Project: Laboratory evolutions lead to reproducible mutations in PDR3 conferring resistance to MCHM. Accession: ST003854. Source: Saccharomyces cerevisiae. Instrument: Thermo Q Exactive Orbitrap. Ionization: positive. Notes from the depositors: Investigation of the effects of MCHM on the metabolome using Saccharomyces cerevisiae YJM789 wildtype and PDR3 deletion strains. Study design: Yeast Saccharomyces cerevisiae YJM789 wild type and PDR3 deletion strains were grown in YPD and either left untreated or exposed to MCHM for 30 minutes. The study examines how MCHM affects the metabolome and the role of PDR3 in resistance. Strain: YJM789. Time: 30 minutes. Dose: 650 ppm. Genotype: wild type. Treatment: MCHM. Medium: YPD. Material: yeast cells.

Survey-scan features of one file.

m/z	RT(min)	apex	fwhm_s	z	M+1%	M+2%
132.050	3.27	5.4e6	8	-	-	-
102.533	3.27	5.1e6	6	1	4	10
296.971	3.27	4.2e6	6	1	9	-
100.029	3.27	3.9e6	10	-	-	-
91.024	3.27	3.5e6	5	-	-	-
180.045	3.27	3.2e6	9	1	7	-
255.944	3.27	3.0e6	6	-	-	-
185.024	3.27	2.5e6	6	-	-	-
312.943	3.27	2.5e6	9	1	8	10
103.032	3.27	2.3e6	9	-	-	-
155.505	3.27	2.3e6	6	2	10	-
123.046	3.27	2.2e6	8	-	-	-
97.992	3.29	9.9e6	9	1	2	-
70.013	3.29	2.2e6	9	-	-	-
83.061	3.30	1.0e8	10	-	-	-
102.067	3.30	3.1e6	18	-	-	-
102.031	3.30	2.1e6	8	-	-	-
218.985	3.30	2.1e6	20	-	-	-
111.537	3.38	1.4e7	19	-	-	-
89.507	3.38	5.8e6	9	-	-	-
112.019	3.39	4.3e6	5	-	-	-
61.041	3.41	5.3e7	12	-	-	-
61.040	3.47	4.9e7	3	-	-	-
83.061	3.53	1.0e8	13	-	-	-
61.041	3.55	5.1e7	3	-	-	-
143.040	3.57	2.2e6	26	-	-	-
61.040	3.58	5.6e7	6	-	-	-
143.040	3.62	2.5e6	11	-	-	-
83.061	3.73	1.0e8	7	-	-	-
158.962	3.74	4.3e6	62	-	-	-
199.988	3.79	8.4e6	63	-	-	-
81.521	3.79	6.6e6	8	-	-	-
102.034	3.81	5.7e7	5	-	-	-
89.507	3.81	4.6e6	4	-	-	-
171.993	3.81	3.8e6	54	1	2	2
61.041	3.82	5.8e7	5	-	-	-
131.534	3.82	2.7e6	9	-	-	-
143.040	3.83	2.4e6	9	-	-	-
83.061	3.85	1.3e8	10	-	-	-
112.018	3.85	2.2e6	8	-	-	-
61.040	3.86	6.3e7	6	1	0	-
64.017	3.89	6.5e6	16	-	-	-
130.534	3.89	2.1e6	30	-	-	-
61.040	3.93	6.4e7	3	1	1	-
61.041	3.96	6.3e7	3	1	1	-
60.045	3.96	7.5e6	5	-	-	-
83.061	3.97	1.7e8	8	1	5	-
61.040	4.04	5.6e7	7	-	-	-
84.064	4.04	7.4e6	16	-	-	-
60.045	4.06	7.4e6	6	1	3	-
101.072	4.08	2.4e6	10	-	-	-
61.041	4.10	4.7e7	5	-	-	-
83.061	4.12	1.3e8	13	-	-	-
61.040	4.28	4.0e7	6	-	-	-
60.045	4.28	7.3e6	11	1	2	-
101.072	4.28	4.2e6	12	-	-	-
74.097	4.30	2.1e6	43	-	-	-
144.982	4.32	3.7e6	6	-	-	-
61.041	4.34	3.5e7	3	-	-	-
118.087	4.36	7.8e6	19	-	-	-
112.087	4.37	3.9e6	16	-	-	-
61.041	4.40	3.9e7	13	-	-	-
101.072	4.41	5.2e6	10	-	-	-
144.982	4.42	4.9e6	6	-	-	-
74.097	4.42	2.8e6	8	-	-	-
102.128	4.44	4.9e6	6	-	-	-
83.061	4.46	3.7e7	10	-	-	-
112.087	4.46	4.0e6	14	-	-	-
102.128	4.49	6.3e6	3	-	-	-
102.128	4.53	7.7e6	2	-	-	-
144.982	4.57	5.9e6	6	-	-	-
61.040	4.58	2.8e7	9	-	-	-
101.072	4.58	5.7e6	9	-	-	-
102.128	4.65	1.2e7	8	-	-	-
112.087	4.68	4.2e6	14	-	-	-
61.040	4.69	2.4e7	4	-	-	-
74.097	4.69	4.9e6	12	-	-	-
61.040	4.73	2.6e7	5	-	-	-
102.128	4.73	1.5e7	4	-	-	-
144.982	4.73	7.1e6	9	-	-	-
101.072	4.73	6.3e6	9	-	-	-
105.043	4.73	5.3e6	34	-	-	-
64.017	4.74	1.0e7	33	-	-	-
74.097	4.76	6.1e6	4	-	-	-
102.128	4.80	1.6e7	7	-	-	-
74.097	4.80	6.4e6	4	-	-	-
101.072	4.80	6.4e6	7	-	-	-
105.043	4.81	4.7e6	4	-	-	-
146.981	4.86	3.5e6	34	-	-	-
83.061	4.88	1.9e7	3	-	-	-
102.128	4.92	1.7e7	4	-	-	-
101.072	4.92	6.4e6	5	-	-	-
64.017	4.93	8.4e6	3	-	-	-
102.128	4.94	1.7e7	2	-	-	-
61.041	4.96	1.8e7	5	-	-	-
